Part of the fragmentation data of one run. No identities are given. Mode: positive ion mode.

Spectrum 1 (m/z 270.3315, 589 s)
54.937,70%
140.140,66%
141.003,48%
154.024,49%
186.923,85%
187.040,58%
190.008,62%
210.934,88%
221.862,51%
229.278,77%
252.271,100%
253.273,73%
254.860,84%
268.144,51%

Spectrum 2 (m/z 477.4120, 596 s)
108.054,44%
221.133,48%
226.953,57%
265.244,49%
271.996,47%
293.060,60%
299.900,54%
351.832,46%
366.267,46%
371.185,47%
444.303,66%
444.332,48%
461.334,63%
475.323,100%

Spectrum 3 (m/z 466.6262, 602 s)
121.099,35%
184.893,48%
192.963,35%
226.951,60%
242.280,100%
245.156,38%
250.148,45%
346.252,37%
409.669,40%
449.842,39%
450.509,43%
457.378,42%
463.270,44%
464.093,39%

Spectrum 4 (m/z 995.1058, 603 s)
182.152,7%
226.952,13%
366.771,7%
413.278,7%
415.181,6%
450.822,6%
500.930,6%
522.595,100%
523.598,44%
524.604,10%
525.600,6%
817.794,6%
862.788,7%
864.754,7%

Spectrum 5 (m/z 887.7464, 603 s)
226.946,19%
413.266,45%
414.274,14%
491.170,10%
494.563,100%
495.300,79%
495.373,11%
495.568,38%
496.301,37%
503.240,10%
591.274,25%
592.253,12%
609.276,21%
610.257,15%

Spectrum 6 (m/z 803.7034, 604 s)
226.950,13%
235.210,3%
301.136,14%
302.146,5%
352.861,4%
384.170,5%
410.470,6%
413.265,100%
414.265,21%
415.272,5%
431.288,4%
498.907,6%
534.871,4%
756.279,4%

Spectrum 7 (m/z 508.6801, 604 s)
184.891,63%
231.135,69%
234.902,66%
261.145,66%
270.309,100%
284.290,69%
285.304,76%
306.898,91%
348.188,81%
410.479,64%
413.266,90%
444.199,72%
475.299,67%
489.808,88%

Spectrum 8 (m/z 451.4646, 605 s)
210.114,27%
212.071,13%
226.952,17%
243.855,12%
247.949,12%
318.132,13%
337.841,12%
343.074,16%
413.262,100%
414.262,19%
418.024,13%
436.385,14%
449.833,16%
451.469,14%

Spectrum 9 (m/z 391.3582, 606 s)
109.100,35%
128.860,33%
149.019,100%
158.963,41%
167.036,69%
184.888,26%
226.949,27%
252.876,52%
279.152,41%
282.313,27%
321.859,25%
349.098,27%
364.814,30%
371.162,25%

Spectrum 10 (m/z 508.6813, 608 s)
133.085,100%
227.963,69%
239.155,74%
256.308,90%
270.311,72%
285.284,79%
309.296,64%
315.003,71%
315.109,74%
320.922,67%
387.207,67%
413.270,74%
415.794,76%
465.793,64%

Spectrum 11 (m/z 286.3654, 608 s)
100.047,4%
137.997,4%
155.934,3%
192.872,4%
202.854,3%
220.940,3%
230.149,3%
238.167,3%
243.871,3%
266.280,3%
268.125,3%
284.259,2%
284.295,100%

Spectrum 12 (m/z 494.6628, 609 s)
156.084,16%
220.933,17%
226.953,100%
242.283,18%
262.930,19%
270.310,43%
271.325,18%
317.988,17%
318.787,17%
325.815,16%
362.927,32%
414.279,18%
487.540,18%
492.593,20%

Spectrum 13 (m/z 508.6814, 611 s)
114.135,54%
116.110,55%
158.861,54%
226.946,100%
256.258,46%
256.296,72%
271.270,53%
285.077,47%
371.164,62%
372.223,62%
413.273,58%
417.806,51%
439.136,49%
506.421,46%

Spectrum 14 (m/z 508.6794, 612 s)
124.104,35%
226.952,100%
236.049,27%
256.263,22%
279.821,26%
284.327,25%
343.214,26%
362.931,30%
428.852,24%
453.788,23%
465.084,26%
478.262,24%
490.530,24%
506.598,26%

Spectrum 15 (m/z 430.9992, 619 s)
64.090,9%
151.983,11%
158.963,28%
196.989,9%
225.873,8%
226.951,100%
227.954,15%
274.913,9%
294.942,8%
310.357,8%
311.300,8%
318.871,9%
362.930,9%
429.314,9%

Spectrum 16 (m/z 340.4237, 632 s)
111.110,33%
139.119,37%
159.026,37%
184.892,41%
191.903,36%
213.099,32%
252.973,32%
270.981,41%
273.153,34%
275.996,38%
284.857,33%
299.980,43%
321.323,35%
338.339,100%

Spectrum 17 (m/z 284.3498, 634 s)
150.133,72%
157.159,70%
184.001,77%
200.975,100%
202.901,68%
207.133,83%
215.148,70%
220.039,79%
221.989,77%
243.880,81%
259.087,81%
261.898,75%
268.326,77%
269.122,94%

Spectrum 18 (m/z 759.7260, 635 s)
302.825,22%
348.290,21%
362.916,34%
393.270,21%
416.876,20%
420.867,19%
423.198,24%
488.771,33%
535.325,29%
550.775,22%
643.950,20%
647.443,100%
648.453,38%
649.454,22%

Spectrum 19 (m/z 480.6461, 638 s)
106.949,53%
200.867,49%
226.947,100%
267.137,58%
359.842,47%
369.365,57%
370.786,56%
371.296,45%
441.286,74%
445.288,53%
447.079,46%
459.242,45%
477.790,44%
478.530,45%

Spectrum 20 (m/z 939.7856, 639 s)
158.958,36%
226.950,100%
277.299,22%
430.916,26%
498.920,32%
522.594,56%
523.599,22%
587.217,21%
634.875,26%
661.421,22%
702.865,28%
746.729,23%
770.799,22%
770.867,24%

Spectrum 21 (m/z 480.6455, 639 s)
106.950,88%
198.960,70%
226.949,64%
228.274,70%
242.272,94%
243.954,92%
256.300,100%
316.235,88%
325.324,80%
334.841,72%
343.132,70%
352.784,84%
365.985,80%
478.334,78%

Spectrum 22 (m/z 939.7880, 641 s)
82.956,32%
158.965,45%
226.950,100%
339.074,26%
362.074,28%
362.917,30%
380.192,29%
498.914,26%
522.593,44%
565.223,23%
573.245,31%
601.247,47%
851.342,24%
859.677,24%

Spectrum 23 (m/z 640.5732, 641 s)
158.962,100%
226.949,65%
284.245,79%
303.162,63%
306.891,87%
314.839,68%
336.925,69%
430.901,77%
470.924,78%
476.404,72%
556.809,71%
573.834,68%
624.371,60%
638.472,96%

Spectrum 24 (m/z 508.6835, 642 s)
219.101,75%
230.931,68%
243.286,100%
256.297,83%
270.307,80%
284.819,72%
298.306,82%
306.895,72%
336.920,77%
371.162,100%
371.331,70%
447.795,68%
469.505,75%
500.933,95%

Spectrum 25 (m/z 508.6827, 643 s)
158.964,99%
184.890,100%
226.949,64%
306.759,75%
318.806,96%
322.298,74%
330.854,72%
333.320,64%
346.777,71%
387.264,61%
397.228,64%
453.779,65%
479.445,62%
487.264,62%

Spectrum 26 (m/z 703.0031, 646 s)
122.060,10%
158.963,21%
226.951,100%
246.076,14%
294.937,14%
313.182,10%
362.924,37%
430.911,63%
430.959,9%
431.917,16%
498.896,14%
516.835,9%
566.894,14%
701.438,10%

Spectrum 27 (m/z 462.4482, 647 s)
158.965,38%
175.037,23%
179.006,28%
218.925,23%
224.093,31%
226.948,100%
246.010,27%
286.118,25%
288.936,23%
326.867,29%
414.232,26%
420.330,23%
425.302,24%
460.280,25%

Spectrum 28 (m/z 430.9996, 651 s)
90.975,8%
158.960,13%
162.992,7%
184.893,8%
220.029,7%
220.156,7%
226.950,100%
227.952,11%
294.937,7%
311.298,7%
363.927,8%
376.343,6%
415.211,9%
429.313,7%

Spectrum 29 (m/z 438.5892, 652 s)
186.215,77%
214.247,65%
215.244,63%
224.033,74%
232.890,65%
242.280,61%
270.321,69%
284.147,60%
290.106,100%
300.247,71%
310.275,76%
350.917,71%
399.272,63%
413.215,79%

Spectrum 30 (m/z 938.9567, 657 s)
158.962,10%
189.187,10%
226.947,100%
294.937,18%
362.925,20%
430.912,25%
498.899,13%
522.592,9%
566.885,12%
578.405,9%
634.869,9%
661.251,14%
702.855,11%
846.239,10%

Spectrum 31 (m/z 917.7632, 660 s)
174.932,21%
226.949,51%
242.924,24%
362.923,42%
430.916,58%
551.265,100%
552.274,89%
553.273,20%
556.849,23%
579.258,21%
607.271,20%
639.271,47%
639.308,42%
830.572,36%

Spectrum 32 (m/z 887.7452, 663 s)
226.951,77%
430.916,21%
515.241,22%
524.834,22%
531.239,24%
549.250,37%
550.262,26%
559.237,22%
591.266,39%
592.266,32%
608.257,45%
609.275,100%
610.270,60%
611.276,26%

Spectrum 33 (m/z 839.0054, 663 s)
158.965,21%
216.925,12%
226.951,100%
228.963,10%
239.164,10%
362.927,25%
396.246,11%
430.913,27%
555.503,10%
566.889,50%
634.872,23%
702.869,22%
703.875,15%
766.588,13%

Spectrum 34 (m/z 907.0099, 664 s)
226.952,100%
294.942,11%
325.114,11%
362.928,16%
430.905,18%
498.885,15%
566.892,17%
613.246,17%
634.871,32%
635.880,14%
702.865,19%
722.123,12%
838.824,12%
902.627,12%

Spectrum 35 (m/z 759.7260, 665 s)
158.963,27%
227.004,12%
352.793,12%
405.192,8%
430.909,8%
515.385,9%
517.306,15%
522.606,9%
535.321,34%
536.329,11%
647.449,100%
648.454,33%
650.475,10%
757.563,31%

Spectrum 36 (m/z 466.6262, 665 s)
207.955,63%
208.090,79%
226.951,68%
240.260,56%
261.147,70%
264.930,78%
271.314,62%
271.970,57%
284.806,65%
348.336,57%
362.934,59%
375.292,100%
446.445,70%
463.501,56%

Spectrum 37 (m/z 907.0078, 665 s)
158.961,21%
226.951,100%
227.954,18%
430.916,19%
498.905,15%
537.232,15%
566.888,15%
631.245,27%
634.874,27%
635.967,14%
702.867,26%
770.856,33%
838.821,17%
903.595,13%

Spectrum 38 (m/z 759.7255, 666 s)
226.950,29%
253.070,12%
405.177,13%
423.196,13%
430.914,12%
517.310,13%
535.321,46%
625.745,13%
647.449,100%
648.447,50%
649.452,19%
691.509,12%
756.546,15%
757.563,28%

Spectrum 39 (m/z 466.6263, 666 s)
158.003,67%
158.957,58%
212.854,65%
226.948,94%
242.290,58%
265.954,62%
271.323,51%
310.167,49%
331.988,50%
350.866,59%
352.805,100%
401.826,56%
425.162,69%
464.525,96%

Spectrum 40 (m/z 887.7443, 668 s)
226.951,33%
430.909,13%
522.594,14%
531.241,18%
532.242,13%
537.250,16%
549.245,35%
559.236,18%
591.262,43%
592.265,39%
608.254,14%
609.267,100%
610.280,34%
885.724,14%

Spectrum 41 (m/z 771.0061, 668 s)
158.962,43%
194.999,24%
226.949,100%
226.981,10%
235.090,10%
335.222,12%
362.920,13%
430.912,63%
432.921,15%
498.900,54%
500.889,10%
634.876,21%
752.708,11%
767.605,10%

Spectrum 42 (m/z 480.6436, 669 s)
218.072,63%
226.947,71%
231.098,75%
242.284,73%
243.940,67%
254.282,100%
282.326,67%
352.400,71%
366.404,75%
409.128,79%
411.119,65%
437.026,73%
441.284,75%
446.803,70%

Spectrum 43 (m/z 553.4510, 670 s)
226.946,5%
282.311,5%
352.887,3%
441.214,6%
464.509,5%
488.771,3%
497.279,100%
498.281,37%
499.287,12%
515.289,4%
550.622,8%
550.698,4%
551.593,5%
551.626,9%

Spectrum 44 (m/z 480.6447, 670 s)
145.939,75%
158.960,79%
242.287,100%
256.300,80%
257.270,77%
286.306,79%
344.158,91%
344.919,68%
385.233,86%
393.180,73%
466.530,73%
472.113,71%
477.485,68%
477.821,71%

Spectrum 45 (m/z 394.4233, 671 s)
99.093,26%
120.984,37%
134.094,100%
158.961,58%
190.979,28%
212.062,29%
212.085,28%
226.948,37%
251.167,40%
294.011,37%
313.195,36%
322.256,17%
323.257,24%
324.268,47%

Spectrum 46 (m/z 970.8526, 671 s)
226.950,77%
294.935,21%
323.109,33%
351.109,33%
362.924,100%
430.916,35%
522.591,24%
702.875,21%
759.558,24%
770.842,22%
838.827,23%
906.804,23%
911.655,26%
914.678,25%

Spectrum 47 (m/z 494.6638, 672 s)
158.961,11%
226.953,100%
235.133,10%
242.282,16%
270.316,21%
288.929,8%
318.793,8%
362.933,8%
403.177,8%
413.257,7%
471.792,16%
476.223,10%
491.531,8%
492.551,13%

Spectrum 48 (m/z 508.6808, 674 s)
158.962,72%
226.960,66%
240.286,91%
254.286,70%
256.265,100%
258.304,73%
265.252,78%
283.318,66%
285.332,81%
392.891,73%
414.274,69%
469.331,63%
476.663,69%
506.721,67%

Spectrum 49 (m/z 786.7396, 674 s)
158.961,66%
226.951,100%
243.935,60%
279.085,60%
362.924,92%
430.917,43%
498.911,46%
677.425,40%
714.476,43%
717.964,43%
729.538,81%
782.660,42%
783.013,40%
783.654,46%

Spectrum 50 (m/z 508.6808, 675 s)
90.972,42%
158.961,42%
162.937,40%
190.901,41%
226.947,67%
301.178,44%
306.911,42%
346.786,40%
371.314,44%
439.155,45%
453.247,41%
466.318,42%
475.330,47%
506.535,100%

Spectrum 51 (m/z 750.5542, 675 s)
156.940,9%
158.966,9%
181.050,8%
226.953,12%
253.071,9%
430.927,8%
447.905,11%
579.443,8%
709.381,100%
710.382,66%
711.386,41%
712.388,18%
746.844,16%
747.853,11%

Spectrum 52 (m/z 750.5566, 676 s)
159.003,6%
227.012,12%
380.008,7%
405.014,6%
448.008,7%
653.474,9%
693.514,9%
694.536,7%
695.505,8%
709.549,100%
710.552,62%
711.550,39%
712.551,32%
748.037,8%

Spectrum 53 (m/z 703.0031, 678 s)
159.002,26%
161.022,9%
171.161,9%
227.004,100%
287.960,10%
345.245,11%
363.006,26%
431.017,86%
433.016,11%
499.018,14%
567.031,15%
568.029,17%
635.033,15%
669.635,9%

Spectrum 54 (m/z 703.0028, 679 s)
91.002,10%
159.003,22%
227.007,100%
253.215,7%
345.245,9%
363.014,25%
430.911,10%
431.018,86%
432.022,16%
499.025,15%
567.016,15%
635.030,14%
669.642,7%
699.654,7%

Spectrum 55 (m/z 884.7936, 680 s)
227.006,19%
431.018,9%
531.372,13%
533.384,8%
536.376,14%
548.376,9%
549.388,22%
559.375,8%
591.404,22%
592.409,21%
608.410,18%
609.418,100%
610.420,35%
771.059,9%

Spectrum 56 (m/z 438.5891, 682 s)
129.031,90%
194.132,75%
219.026,67%
265.119,79%
282.269,77%
314.342,75%
356.031,79%
371.253,81%
372.252,67%
403.999,81%
409.329,100%
436.147,73%

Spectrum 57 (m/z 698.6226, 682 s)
106.977,10%
158.998,23%
218.968,15%
227.005,100%
293.034,13%
363.009,33%
423.000,13%
431.014,51%
499.012,29%
567.027,37%
632.433,11%
635.023,16%
669.012,11%
696.912,11%

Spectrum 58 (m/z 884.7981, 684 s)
226.949,26%
374.159,13%
478.237,9%
549.244,29%
550.251,13%
591.252,21%
592.248,12%
608.256,22%
609.270,100%
610.268,32%
611.276,20%
712.464,10%
824.594,12%
827.548,11%

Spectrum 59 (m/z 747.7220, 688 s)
653.326,3%
693.346,5%
694.349,2%
709.382,100%
710.386,44%
711.383,36%
712.387,6%

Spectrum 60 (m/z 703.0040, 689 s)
147.116,21%
158.962,38%
226.951,100%
289.099,14%
290.102,16%
294.941,17%
345.162,36%
361.143,21%
362.924,52%
363.929,16%
401.226,27%
430.914,99%
498.900,33%
566.896,23%

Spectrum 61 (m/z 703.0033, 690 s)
147.118,19%
158.963,44%
226.950,76%
289.097,40%
345.157,45%
348.080,15%
362.924,31%
401.215,23%
430.911,100%
498.901,21%
566.890,25%
698.975,34%
699.740,14%
700.498,15%

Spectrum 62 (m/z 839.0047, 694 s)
158.964,10%
226.951,100%
227.951,9%
228.954,10%
294.937,8%
362.924,25%
430.914,27%
472.898,7%
498.905,8%
566.889,36%
634.876,23%
702.865,43%
770.850,15%
770.908,7%

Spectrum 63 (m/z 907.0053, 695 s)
158.961,21%
226.949,100%
294.937,21%
362.926,40%
430.915,19%
498.904,18%
520.249,12%
537.229,16%
581.219,15%
587.264,12%
631.254,17%
634.887,39%
702.859,18%
770.857,19%

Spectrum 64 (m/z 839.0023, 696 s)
158.962,14%
226.950,100%
228.952,10%
362.921,30%
399.251,8%
430.913,31%
498.905,12%
566.891,37%
634.876,20%
702.869,36%
703.859,8%
703.880,9%
733.489,8%
770.852,9%

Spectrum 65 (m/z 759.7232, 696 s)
158.956,59%
226.951,100%
311.081,40%
319.018,30%
362.924,27%
413.926,28%
423.197,39%
491.414,29%
522.586,30%
536.318,32%
570.933,29%
587.876,27%
647.440,59%
706.709,29%

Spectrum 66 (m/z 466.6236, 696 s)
129.988,47%
158.960,52%
226.948,100%
236.827,48%
294.942,45%
333.195,44%
362.920,74%
400.927,44%
401.980,43%
428.194,45%
446.325,49%
463.263,51%
463.781,43%
464.512,54%

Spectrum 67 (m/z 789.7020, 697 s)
205.081,15%
226.948,26%
233.078,24%
251.089,11%
261.073,11%
279.084,100%
280.089,17%
297.096,20%
430.916,10%
447.901,18%
618.395,12%
674.462,12%
729.524,15%
730.547,12%

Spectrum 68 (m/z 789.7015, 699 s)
158.961,70%
226.950,99%
233.082,40%
251.090,36%
279.085,100%
280.093,36%
297.092,94%
362.927,52%
430.906,64%
447.900,34%
566.883,45%
677.418,57%
709.371,78%
786.569,56%

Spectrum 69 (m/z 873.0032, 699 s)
180.052,11%
213.143,11%
226.951,100%
228.954,13%
362.921,25%
363.925,11%
430.912,19%
498.899,13%
537.919,12%
566.884,18%
793.372,11%
804.850,12%
832.324,14%
854.277,11%

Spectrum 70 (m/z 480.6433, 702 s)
117.099,57%
206.876,70%
226.947,73%
254.280,60%
285.201,63%
308.363,69%
312.325,60%
409.863,54%
431.008,70%
439.157,60%
441.289,53%
477.482,67%
478.497,100%
478.535,57%

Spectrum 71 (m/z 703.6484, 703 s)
158.963,29%
226.950,57%
294.938,12%
362.925,35%
430.911,100%
431.917,11%
461.246,10%
479.266,40%
480.261,11%
498.904,26%
566.890,23%
591.385,82%
592.388,53%
593.391,16%

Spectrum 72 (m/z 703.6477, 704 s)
158.961,14%
226.948,52%
362.925,23%
430.911,77%
432.922,8%
461.247,10%
479.258,34%
480.260,8%
498.898,10%
566.891,15%
591.382,100%
592.387,41%
593.386,12%
669.468,7%

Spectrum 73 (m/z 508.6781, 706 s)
158.960,100%
203.089,55%
226.939,44%
254.277,64%
256.264,48%
257.297,56%
265.835,49%
270.322,74%
282.314,47%
285.331,45%
324.902,49%
439.097,49%
472.833,47%
489.223,45%

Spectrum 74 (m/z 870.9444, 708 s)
158.964,24%
174.943,10%
176.976,11%
226.950,100%
362.928,18%
430.913,27%
498.898,15%
566.886,20%
636.889,11%
702.859,17%
704.504,13%
736.874,11%
867.567,11%
868.564,17%

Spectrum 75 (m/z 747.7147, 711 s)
158.963,15%
182.185,6%
226.947,11%
251.094,9%
263.127,7%
317.174,6%
498.896,7%
524.355,6%
684.021,7%
693.343,12%
709.381,100%
710.385,39%
711.383,26%
745.568,8%

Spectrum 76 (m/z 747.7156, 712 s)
226.952,18%
251.083,9%
293.731,7%
362.930,9%
387.331,7%
447.915,11%
636.382,13%
693.348,8%
709.380,100%
710.302,7%
710.387,26%
711.380,35%
712.393,22%
745.527,18%

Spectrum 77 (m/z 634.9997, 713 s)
158.963,40%
182.192,8%
226.947,100%
227.948,12%
294.938,17%
362.928,65%
430.912,49%
430.974,9%
431.920,11%
498.895,16%
610.460,9%
632.429,9%
632.828,8%
633.417,13%

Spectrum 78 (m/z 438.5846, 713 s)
214.251,96%
242.292,96%
286.338,87%
302.025,100%
313.247,82%
371.165,76%

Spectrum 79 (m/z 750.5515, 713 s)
158.964,9%
226.949,22%
362.928,10%
511.800,7%
635.452,9%
694.351,8%
709.379,100%
710.382,58%
711.381,28%
712.378,22%
747.485,17%
747.583,9%
748.514,13%
748.938,9%

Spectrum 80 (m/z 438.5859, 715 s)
214.245,72%
216.913,72%
226.950,66%
242.280,100%
243.281,63%
301.178,78%
321.868,57%
322.886,54%
336.710,66%
368.951,65%
371.147,66%
372.961,60%
392.658,74%
402.231,54%

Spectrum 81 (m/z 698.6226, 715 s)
158.963,24%
160.969,8%
226.950,100%
311.291,14%
320.865,8%
362.919,36%
430.911,22%
490.858,9%
498.896,10%
566.887,23%
591.380,12%
602.652,8%
634.872,9%
695.448,8%

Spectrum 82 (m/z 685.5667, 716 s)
158.959,40%
200.946,40%
226.951,100%
266.996,26%
362.921,47%
371.165,24%
379.912,40%
382.986,26%
413.247,26%
430.911,24%
447.895,31%
458.411,23%
683.429,36%
685.562,38%

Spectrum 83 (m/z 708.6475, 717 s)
226.952,15%
439.199,15%
440.208,9%
495.265,100%
496.265,18%
551.323,23%
552.337,15%
553.328,7%
607.387,16%
663.453,37%
664.455,31%
665.463,7%
705.457,7%
706.513,10%

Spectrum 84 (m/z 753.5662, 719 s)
182.187,8%
226.949,19%
362.920,15%
409.228,7%
414.766,8%
430.914,8%
685.433,100%
686.438,68%
687.438,22%
693.358,10%
709.380,30%
710.384,35%
711.380,72%
712.379,20%

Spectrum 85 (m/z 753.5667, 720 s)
61.982,6%
202.866,5%
226.950,17%
355.271,7%
680.610,5%
685.435,100%
686.441,39%
687.451,7%
693.337,9%
694.386,6%
709.380,28%
710.384,16%
711.385,38%
712.383,12%

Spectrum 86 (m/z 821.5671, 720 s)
158.965,17%
160.108,13%
161.105,11%
163.116,12%
226.951,23%
268.974,9%
279.089,8%
362.925,10%
447.895,11%
495.443,7%
536.381,7%
685.436,100%
686.440,46%
687.434,17%

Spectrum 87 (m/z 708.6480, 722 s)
383.138,5%
439.201,23%
440.206,10%
495.265,100%
496.267,26%
497.272,5%
551.326,57%
552.328,25%
607.390,20%
608.390,9%
663.453,68%
664.456,27%
665.460,8%
705.512,5%

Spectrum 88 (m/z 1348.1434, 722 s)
202.985,10%
216.925,10%
226.950,31%
362.926,16%
430.919,21%
566.889,14%
634.887,11%
685.433,100%
686.437,39%
689.438,9%
703.476,10%
726.808,9%
1196.765,11%
1274.342,10%

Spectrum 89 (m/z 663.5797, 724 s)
158.962,11%
226.949,53%
294.936,13%
362.924,48%
383.145,22%
430.911,36%
439.201,30%
440.199,17%
495.263,41%
551.323,12%
601.448,15%
607.385,43%
661.463,100%
661.611,12%

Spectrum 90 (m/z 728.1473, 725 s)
685.433,100%
686.436,47%
687.440,10%

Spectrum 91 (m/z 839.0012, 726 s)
158.963,13%
174.954,7%
226.950,100%
251.164,7%
294.939,12%
362.924,18%
430.913,21%
472.900,10%
498.898,12%
566.892,52%
634.877,11%
635.879,9%
702.862,30%
770.851,7%

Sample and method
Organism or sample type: Cyanobacteria
Instrument: maXis
Preparation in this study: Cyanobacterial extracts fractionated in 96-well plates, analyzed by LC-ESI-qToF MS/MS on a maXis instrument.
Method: LC-ESI-qToF MS/MS, maXis
Dataset: Cyanobacteria
